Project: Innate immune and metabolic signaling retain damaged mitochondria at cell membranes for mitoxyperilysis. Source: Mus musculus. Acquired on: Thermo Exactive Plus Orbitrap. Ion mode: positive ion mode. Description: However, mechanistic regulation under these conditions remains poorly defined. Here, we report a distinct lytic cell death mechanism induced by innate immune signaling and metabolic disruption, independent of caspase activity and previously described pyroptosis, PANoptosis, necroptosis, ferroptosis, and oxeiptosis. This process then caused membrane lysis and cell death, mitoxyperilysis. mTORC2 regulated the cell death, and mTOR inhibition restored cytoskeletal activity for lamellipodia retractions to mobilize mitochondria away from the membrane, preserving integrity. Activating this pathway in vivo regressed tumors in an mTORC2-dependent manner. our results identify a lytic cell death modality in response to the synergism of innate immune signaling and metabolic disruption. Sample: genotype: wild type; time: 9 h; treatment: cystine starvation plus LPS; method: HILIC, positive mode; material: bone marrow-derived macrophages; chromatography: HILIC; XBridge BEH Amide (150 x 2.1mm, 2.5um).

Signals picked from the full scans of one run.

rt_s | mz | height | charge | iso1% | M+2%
945 | 707.9899 | 2.5e6 | 1 | 43 | -
945 | 666.9892 | 2.4e6 | - | - | -
945 | 872.4962 | 1.4e6 | 2 | 103 | -
945 | 144.9819 | 1.0e6 | - | - | -
945 | 749.4921 | 1.0e6 | - | - | -
945 | 832.4947 | 8.2e5 | - | - | -
945 | 750.4911 | 7.8e5 | - | - | -
945 | 696.4689 | 7.2e5 | 1 | 60 | -
945 | 584.9866 | 7.1e5 | 1 | 47 | -
945 | 604.0361 | 6.5e5 | - | - | -
945 | 820.4720 | 4.2e5 | - | - | -
945 | 299.0079 | 3.9e5 | - | - | -
945 | 526.9621 | 3.7e5 | - | - | -
945 | 341.9959 | 3.6e5 | - | - | -
945 | 239.1610 | 3.4e5 | - | - | -
945 | 627.4881 | 3.4e5 | - | - | -
945 | 185.1803 | 2.6e5 | - | - | -
945 | 154.9462 | 2.6e5 | - | - | -
945 | 187.0622 | 2.4e5 | - | - | -
945 | 585.4871 | 2.4e5 | - | - | -
945 | 90.6389 | 2.2e5 | - | - | -
947 | 829.0011 | 1.4e6 | - | - | -
947 | 176.0655 | 4.9e5 | - | - | -
947 | 709.4912 | 3.3e5 | - | - | -
947 | 104.9641 | 3.3e5 | - | - | -
947 | 284.9712 | 2.8e5 | - | - | -
947 | 354.0076 | 2.6e5 | - | - | -
947 | 832.9973 | 2.4e5 | - | - | -
947 | 128.9532 | 2.3e5 | - | - | -
949 | 359.1153 | 5.9e5 | - | - | -
949 | 600.0170 | 3.9e5 | - | - | -
949 | 713.0044 | 3.5e5 | - | - | -
949 | 523.1215 | 2.6e5 | - | - | -
949 | 499.9818 | 2.6e5 | - | - | -
949 | 292.9586 | 2.1e5 | - | - | -
952 | 802.5163 | 2.6e6 | 1 | 14 | -
952 | 843.5167 | 2.4e6 | 1 | 15 | -
952 | 761.5144 | 2.2e6 | - | - | -
952 | 638.0096 | 1.7e6 | - | - | -
952 | 746.9983 | 1.5e6 | 1 | 26 | -
952 | 193.1308 | 7.0e5 | - | - | -
952 | 316.1255 | 5.7e5 | - | - | -
952 | 255.1308 | 5.5e5 | - | - | -
952 | 255.9854 | 5.2e5 | - | - | -
952 | 420.1105 | 4.8e5 | - | - | -
952 | 338.1074 | 4.2e5 | - | - | -
952 | 236.0219 | 3.6e5 | - | - | -
952 | 754.0045 | 3.5e5 | - | - | -
952 | 873.5309 | 3.3e5 | - | - | -
952 | 455.3118 | 2.6e5 | - | - | -
952 | 237.1454 | 1.9e5 | - | - | -
954 | 233.0865 | 2.4e6 | - | - | -
954 | 830.5437 | 1.5e6 | - | - | -
954 | 425.2132 | 1.5e6 | - | - | -
954 | 636.0580 | 1.4e6 | - | - | -
954 | 871.5444 | 1.3e6 | - | - | -
954 | 211.1048 | 1.1e6 | - | - | -
954 | 234.0264 | 8.3e5 | - | - | -
954 | 547.1195 | 8.0e5 | - | - | -
954 | 789.5417 | 7.9e5 | - | - | -
954 | 548.0198 | 7.5e5 | - | - | -
954 | 748.5399 | 7.5e5 | - | - | -
954 | 707.5392 | 7.4e5 | - | - | -
954 | 629.1206 | 7.4e5 | - | - | -
954 | 658.0402 | 6.7e5 | - | - | -
954 | 72.0807 | 6.7e5 | - | - | -
954 | 302.0106 | 6.3e5 | - | - | -
954 | 256.0084 | 6.1e5 | - | - | -
954 | 630.0216 | 6.0e5 | - | - | -
954 | 277.1126 | 5.6e5 | - | - | -
954 | 712.0238 | 5.0e5 | - | - | -
954 | 466.0165 | 4.9e5 | - | - | -
954 | 831.0459 | 4.8e5 | - | - | -
954 | 312.0394 | 4.6e5 | - | - | -
954 | 791.5291 | 4.5e5 | - | - | -
954 | 709.5266 | 4.3e5 | - | - | -
954 | 666.5389 | 4.3e5 | - | - | -
954 | 384.0136 | 3.8e5 | - | - | -
954 | 320.0028 | 2.7e5 | - | - | -
954 | 90.6389 | 2.6e5 | - | - | -
954 | 213.1092 | 2.2e5 | - | - | -
956 | 383.1128 | 2.2e6 | - | - | -
956 | 308.0469 | 1.8e6 | - | - | -
956 | 494.0352 | 1.6e6 | 1 | 18 | -
956 | 472.0529 | 1.3e6 | - | - | -
956 | 554.0553 | 9.3e5 | - | - | -
956 | 718.0603 | 6.9e5 | - | - | -
956 | 740.0421 | 6.3e5 | - | - | -
956 | 412.0317 | 6.0e5 | - | - | -
956 | 822.0418 | 6.0e5 | - | - | -
956 | 248.0261 | 5.8e5 | - | - | -
956 | 372.1103 | 5.6e5 | - | - | -
956 | 268.1259 | 5.3e5 | - | - | -
956 | 832.5305 | 4.4e5 | - | - | -
956 | 290.1079 | 4.2e5 | - | - | -
956 | 800.0625 | 3.2e5 | - | - | -
956 | 657.1163 | 3.1e5 | - | - | -
956 | 442.2994 | 3.0e5 | - | - | -
956 | 298.0209 | 2.7e5 | - | - | -
956 | 338.0108 | 2.5e5 | - | - | -
956 | 213.1456 | 2.2e5 | - | - | -
958 | 719.0591 | 1.8e6 | - | - | -
958 | 247.1021 | 1.6e6 | - | - | -
958 | 225.1204 | 1.6e6 | - | - | -
958 | 801.0617 | 1.6e6 | - | - | -
958 | 711.5075 | 1.4e6 | 2 | 48 | -
958 | 373.0403 | 9.9e5 | - | - | -
958 | 118.0860 | 9.7e5 | - | - | -
958 | 329.1048 | 9.1e5 | - | - | -
958 | 729.9882 | 5.8e5 | - | - | -
958 | 411.1076 | 5.5e5 | - | - | -
958 | 699.4840 | 4.3e5 | - | - | -
958 | 575.1139 | 3.9e5 | - | - | -
958 | 822.4892 | 3.8e5 | - | - | -
958 | 182.0809 | 3.6e5 | - | - | -
958 | 772.5325 | 3.5e5 | - | - | -
961 | 126.0217 | 2.3e6 | - | - | -
961 | 873.9905 | 2.2e6 | - | - | -
961 | 785.0050 | 2.1e6 | - | - | -
961 | 702.0496 | 1.9e6 | - | - | -
961 | 263.0971 | 1.9e6 | - | - | -
961 | 211.0119 | 1.7e6 | - | - | -
961 | 319.9752 | 1.7e6 | - | - | -
961 | 170.9849 | 1.6e6 | - | - | -
961 | 703.0027 | 1.6e6 | - | - | -
961 | 420.0139 | 1.6e6 | - | - | -
961 | 555.9550 | 1.5e6 | - | - | -
961 | 318.9770 | 1.5e6 | - | - | -
961 | 345.0996 | 1.5e6 | - | - | -
961 | 309.9464 | 1.4e6 | - | - | -
961 | 867.0073 | 1.4e6 | 2 | 58 | -
961 | 473.9526 | 1.4e6 | - | - | -
961 | 391.9493 | 1.3e6 | - | - | -
961 | 637.9574 | 1.2e6 | - | - | -
961 | 538.0452 | 1.1e6 | - | - | -
961 | 483.9810 | 1.1e6 | - | - | -
961 | 719.9603 | 1.0e6 | - | - | -
961 | 565.9834 | 9.9e5 | - | - | -
961 | 826.5086 | 9.1e5 | - | - | -
961 | 219.1333 | 8.7e5 | - | - | -
961 | 401.9780 | 8.1e5 | - | - | -
961 | 455.0435 | 8.0e5 | - | - | -
961 | 801.9626 | 7.7e5 | - | - | -
961 | 744.5058 | 7.3e5 | 1 | 26 | -
961 | 784.0523 | 7.3e5 | - | - | -
961 | 170.9826 | 7.1e5 | - | - | -
961 | 311.9435 | 6.2e5 | - | - | -
961 | 427.1028 | 6.2e5 | - | - | -
961 | 557.9517 | 5.6e5 | - | - | -
961 | 393.9462 | 5.0e5 | - | - | -
961 | 334.9897 | 4.9e5 | - | - | -
961 | 701.0506 | 4.8e5 | - | - | -
961 | 475.9495 | 4.5e5 | - | - | -
961 | 639.9537 | 4.1e5 | - | - | -
961 | 811.9924 | 3.7e5 | - | - | -
961 | 721.9567 | 3.7e5 | - | - | -
961 | 252.9876 | 3.0e5 | - | - | -
961 | 755.1120 | 2.2e5 | - | - | -
963 | 793.5098 | 2.5e6 | 1 | 15 | -
963 | 752.5080 | 2.4e6 | 1 | 12 | -
963 | 670.5069 | 1.2e6 | - | - | -
963 | 753.0099 | 9.7e5 | - | - | -
963 | 785.5063 | 8.1e5 | 1 | 29 | -
963 | 629.5052 | 8.1e5 | - | - | -
963 | 591.1084 | 6.6e5 | - | - | -
963 | 509.1057 | 5.0e5 | - | - | -
963 | 673.1110 | 4.9e5 | - | - | -
963 | 883.9655 | 4.9e5 | - | - | -
963 | 671.0088 | 3.7e5 | - | - | -
963 | 803.9591 | 3.1e5 | - | - | -
963 | 630.0070 | 2.8e5 | - | - | -
963 | 307.2232 | 2.1e5 | - | - | -
965 | 390.1097 | 2.6e6 | - | - | -
965 | 875.5123 | 2.4e6 | 1 | 24 | -
965 | 835.0135 | 1.3e6 | 2 | 53 | -
965 | 554.1153 | 1.2e6 | - | - | -
965 | 227.0498 | 1.2e6 | - | - | -
965 | 794.0107 | 9.0e5 | - | - | -
965 | 309.0520 | 7.1e5 | - | - | -
965 | 239.1610 | 2.4e5 | - | - | -
967 | 472.1129 | 2.3e6 | - | - | -
967 | 98.5118 | 1.9e6 | - | - | -
967 | 789.9914 | 1.1e6 | - | - | -
967 | 636.1177 | 6.9e5 | - | - | -
967 | 708.4909 | 3.3e5 | 2 | 101 | -
967 | 173.9843 | 3.1e5 | - | - | -
967 | 283.0133 | 3.1e5 | - | - | -
967 | 268.9499 | 2.9e5 | - | - | -
967 | 417.9789 | 2.7e5 | - | - | -
967 | 677.9744 | 2.5e5 | - | - | -
967 | 185.0487 | 2.5e5 | - | - | -
967 | 195.0989 | 2.3e5 | - | - | -
969 | 818.9724 | 2.2e6 | - | - | -
969 | 570.0479 | 2.1e6 | 1 | 15 | -
969 | 488.0455 | 1.6e6 | 1 | 11 | -
969 | 155.9739 | 1.5e6 | - | - | -
969 | 233.0866 | 1.5e6 | - | - | -
969 | 871.9945 | 1.2e6 | 1 | 41 | -
969 | 734.0530 | 1.1e6 | 1 | 21 | -
969 | 406.0423 | 1.1e6 | - | - | -
969 | 652.0504 | 1.0e6 | - | - | -
969 | 688.9661 | 9.8e5 | 1 | 14 | -
969 | 397.0919 | 8.6e5 | - | - | -
969 | 643.1003 | 6.8e5 | - | - | -
969 | 625.9853 | 6.6e5 | 1 | 35 | -
969 | 268.8804 | 6.4e5 | - | - | -
969 | 561.0976 | 6.1e5 | - | - | -
969 | 816.0555 | 6.1e5 | - | - | -
969 | 501.9944 | 5.7e5 | - | - | -
969 | 242.0367 | 5.6e5 | - | - | -
969 | 790.4934 | 5.1e5 | 1 | 39 | -
969 | 600.0170 | 4.9e5 | - | - | -
969 | 196.9504 | 4.4e5 | - | - | -
969 | 764.0213 | 4.1e5 | - | - | -
969 | 269.0430 | 3.4e5 | - | - | -
969 | 898.0575 | 3.1e5 | - | - | -
969 | 788.5347 | 3.1e5 | - | - | -
969 | 706.5314 | 2.6e5 | - | - | -
969 | 832.4955 | 2.3e5 | - | - | -
969 | 247.9535 | 2.1e5 | - | - | -
969 | 105.0030 | 2.1e5 | - | - | -
969 | 432.7658 | 2.0e5 | - | - | -
972 | 845.0205 | 2.4e6 | - | - | -
972 | 746.9984 | 1.9e6 | 1 | 21 | 68
972 | 315.0892 | 8.6e5 | - | - | -
972 | 877.0090 | 6.8e5 | - | - | -
972 | 831.9940 | 5.6e5 | - | - | -
972 | 479.0948 | 5.3e5 | - | - | -
972 | 844.5194 | 5.1e5 | - | - | -
972 | 436.0105 | 5.1e5 | - | - | -
972 | 870.5361 | 3.8e5 | - | - | -
972 | 104.9637 | 3.7e5 | - | - | -
972 | 725.1025 | 2.6e5 | - | - | -
972 | 253.9734 | 2.5e5 | - | - | -
972 | 84.1234 | 2.4e5 | - | - | -
972 | 544.4824 | 2.3e5 | - | - | -
974 | 188.9992 | 1.5e6 | - | - | -
974 | 146.0186 | 1.4e6 | - | - | -
974 | 872.4958 | 6.1e5 | 2 | 81 | -
974 | 595.9733 | 4.6e5 | - | - | -
974 | 665.9998 | 4.5e5 | - | - | -
974 | 852.9706 | 3.6e5 | - | - | -
974 | 111.0200 | 3.4e5 | - | - | -
974 | 667.4895 | 3.4e5 | - | - | -
974 | 759.9770 | 2.9e5 | - | - | -
974 | 718.9755 | 2.5e5 | - | - | -
974 | 821.9727 | 2.2e5 | - | - | -
974 | 354.0079 | 2.2e5 | - | - | -
974 | 713.5065 | 2.1e5 | - | - | -
974 | 76.4787 | 2.1e5 | - | - | -
976 | 606.9645 | 9.5e5 | 1 | 17 | 18
976 | 638.5112 | 8.1e5 | 2 | 42 | -
976 | 282.1415 | 6.4e5 | - | - | -
976 | 325.0970 | 4.7e5 | - | - | -
976 | 251.1356 | 3.0e5 | - | - | -
976 | 184.1022 | 2.9e5 | - | - | -
976 | 284.9713 | 2.9e5 | - | - | -
976 | 888.9945 | 2.8e5 | - | - | -
976 | 806.9923 | 2.8e5 | - | - | -
976 | 90.6389 | 2.8e5 | - | - | -
976 | 337.9881 | 2.3e5 | - | - | -
976 | 800.9789 | 2.2e5 | - | - | -
976 | 98.0134 | 2.2e5 | - | - | -
976 | 556.0075 | 2.2e5 | - | - | -
976 | 447.0191 | 2.1e5 | - | - | -
976 | 710.0300 | 2.1e5 | - | - | -
976 | 575.9651 | 2.1e5 | - | - | -
976 | 528.9580 | 1.9e5 | - | - | -
979 | 278.9528 | 1.8e6 | - | - | -
979 | 524.9619 | 1.6e6 | 1 | 13 | 21
979 | 577.0444 | 1.3e6 | - | - | -
979 | 203.0522 | 1.0e6 | - | - | -
979 | 659.0468 | 9.8e5 | - | - | -
979 | 90.9765 | 9.8e5 | - | - | -
979 | 495.0421 | 7.9e5 | - | - | -
979 | 741.0492 | 6.3e5 | - | - | -
979 | 749.4917 | 5.2e5 | - | - | -
979 | 543.9812 | 5.0e5 | - | - | -
979 | 413.0388 | 4.3e5 | - | - | -
979 | 105.0204 | 4.0e5 | - | - | -
979 | 672.0034 | 3.4e5 | - | - | -
979 | 277.9559 | 2.6e5 | - | - | -
979 | 187.0627 | 2.5e5 | - | - | -
979 | 585.4833 | 2.5e5 | 2 | 101 | -
979 | 515.3155 | 2.0e5 | - | - | -
979 | 433.2414 | 1.9e5 | - | - | -
981 | 664.9960 | 2.3e6 | - | - | -
981 | 360.9556 | 1.8e6 | 1 | 11 | 21
981 | 679.5121 | 1.7e6 | 1 | 9 | -
981 | 829.0011 | 1.6e6 | - | - | -
981 | 277.0884 | 1.6e6 | - | - | -
981 | 98.5118 | 1.5e6 | - | - | -
981 | 163.1325 | 1.5e6 | - | - | -
981 | 754.0042 | 7.9e5 | - | - | -
981 | 770.9681 | 7.8e5 | 1 | 11 | -
981 | 584.9813 | 7.7e5 | 1 | 33 | -
981 | 518.0140 | 7.5e5 | - | - | -
981 | 836.0075 | 7.1e5 | 2 | 67 | -
981 | 795.0068 | 6.8e5 | - | - | -
981 | 713.0038 | 4.7e5 | - | - | -
981 | 877.5104 | 4.4e5 | - | - | -
981 | 846.0235 | 4.3e5 | - | - | -
981 | 173.9845 | 3.1e5 | - | - | -
981 | 269.0457 | 2.4e5 | - | - | -
981 | 523.9652 | 2.4e5 | - | - | -
983 | 795.5082 | 3.2e5 | - | - | -
983 | 280.9529 | 3.2e5 | - | - | -
983 | 667.9873 | 2.8e5 | - | - | -
983 | 186.9272 | 2.8e5 | - | - | -
983 | 529.0222 | 2.5e5 | - | - | -
986 | 441.2961 | 1.0e6 | - | - | -
986 | 187.1211 | 5.9e5 | 1 | 14 | -
986 | 82.0262 | 4.1e5 | - | - | -
988 | 531.0738 | 2.5e6 | - | - | -
988 | 775.5859 | 2.4e6 | - | - | -
988 | 686.0461 | 1.9e6 | - | - | -
988 | 479.0122 | 8.7e5 | - | - | -
988 | 423.0303 | 8.3e5 | - | - | -
988 | 104.1068 | 7.1e5 | - | - | -
988 | 505.0335 | 6.4e5 | - | - | -
988 | 66.2485 | 5.1e5 | - | - | -
988 | 481.0129 | 4.6e5 | - | - | -
988 | 614.0787 | 2.8e5 | - | - | -
988 | 722.0596 | 2.1e5 | - | - | -
990 | 284.0656 | 2.2e6 | - | - | -
990 | 260.9774 | 2.1e6 | - | - | -
990 | 324.0951 | 2.0e6 | - | - | -
990 | 351.0560 | 1.2e6 | - | - | -
990 | 341.0273 | 8.5e5 | - | - | -
990 | 445.1943 | 7.7e5 | - | - | -
992 | 284.0685 | 2.3e6 | - | - | -
992 | 454.1106 | 1.8e6 | 2 | 35 | -
992 | 99.0912 | 1.8e6 | - | - | -
992 | 536.1139 | 1.6e6 | 2 | 47 | -
992 | 618.6167 | 1.4e6 | - | - | -
992 | 293.0241 | 1.0e6 | - | - | -
992 | 125.9352 | 4.1e5 | - | - | -
992 | 265.0818 | 3.7e5 | - | - | -
994 | 871.6602 | 2.6e6 | - | - | -
994 | 613.0748 | 2.0e6 | - | - | -
994 | 734.5851 | 1.8e6 | - | - | -
994 | 433.0589 | 1.7e6 | - | - | -
994 | 695.0884 | 1.5e6 | - | - | -
994 | 531.0834 | 1.3e6 | - | - | -
994 | 645.0457 | 1.2e6 | - | - | -
994 | 857.5883 | 1.2e6 | - | - | -
994 | 282.1415 | 7.2e5 | - | - | -
994 | 643.0169 | 4.8e5 | - | - | -
994 | 299.0427 | 2.9e5 | - | - | -
997 | 850.0509 | 2.6e6 | - | - | -
997 | 727.0480 | 2.2e6 | - | - | -
997 | 850.5525 | 1.1e6 | - | - | -
997 | 892.0563 | 5.1e5 | - | - | -
997 | 645.5471 | 3.8e5 | - | - | -
997 | 393.2963 | 3.1e5 | - | - | -
999 | 98.5118 | 2.5e6 | - | - | -
999 | 155.9739 | 2.2e6 | - | - | -
999 | 197.0005 | 1.8e6 | - | - | -
999 | 110.0198 | 1.5e6 | - | - | -
999 | 140.0679 | 1.4e6 | - | - | -
999 | 233.0866 | 9.6e5 | - | - | -
999 | 211.1048 | 8.6e5 | - | - | -
999 | 196.9504 | 8.1e5 | - | - | -
999 | 154.9899 | 7.4e5 | - | - | -
999 | 315.0893 | 6.2e5 | - | - | -
999 | 397.0919 | 5.7e5 | - | - | -
999 | 263.1359 | 5.5e5 | - | - | -
999 | 173.9845 | 5.5e5 | - | - | -
999 | 359.9589 | 4.1e5 | - | - | -
999 | 104.9637 | 3.9e5 | - | - | -
999 | 426.2167 | 3.9e5 | - | - | -
999 | 327.0892 | 2.8e5 | - | - | -
999 | 268.9498 | 2.3e5 | - | - | -
999 | 154.9770 | 2.0e5 | - | - | -
999 | 476.0456 | 1.9e5 | - | - | -
1001 | 219.0711 | 2.2e6 | - | - | -
1001 | 301.0736 | 1.6e6 | - | - | -
1001 | 383.0764 | 1.5e6 | - | - | -
1001 | 629.0846 | 1.4e6 | - | - | -
1001 | 465.0797 | 1.0e6 | - | - | -
1001 | 818.9731 | 9.7e5 | 1 | 30 | -
1001 | 547.0832 | 9.4e5 | - | - | -
1001 | 193.1308 | 7.4e5 | - | - | -
1001 | 836.5089 | 4.8e5 | - | - | -
1001 | 561.0978 | 4.6e5 | - | - | -
1001 | 312.0396 | 4.2e5 | - | - | -
1001 | 643.1004 | 3.7e5 | - | - | -
1001 | 711.0861 | 3.6e5 | - | - | -
1001 | 148.0342 | 3.4e5 | - | - | -
1001 | 305.1072 | 3.4e5 | - | - | -
1001 | 573.9682 | 3.3e5 | - | - | -
1001 | 491.0957 | 3.2e5 | - | - | -
1001 | 90.6389 | 2.8e5 | - | - | -
1001 | 84.1234 | 2.5e5 | - | - | -
1001 | 129.0519 | 2.2e5 | - | - | -
1001 | 596.4745 | 1.9e5 | - | - | -
1001 | 292.9587 | 1.9e5 | - | - | -
1003 | 707.9867 | 6.9e5 | 1 | 52 | -
1003 | 269.1144 | 6.8e5 | - | - | -
1003 | 268.1259 | 5.0e5 | - | - | -
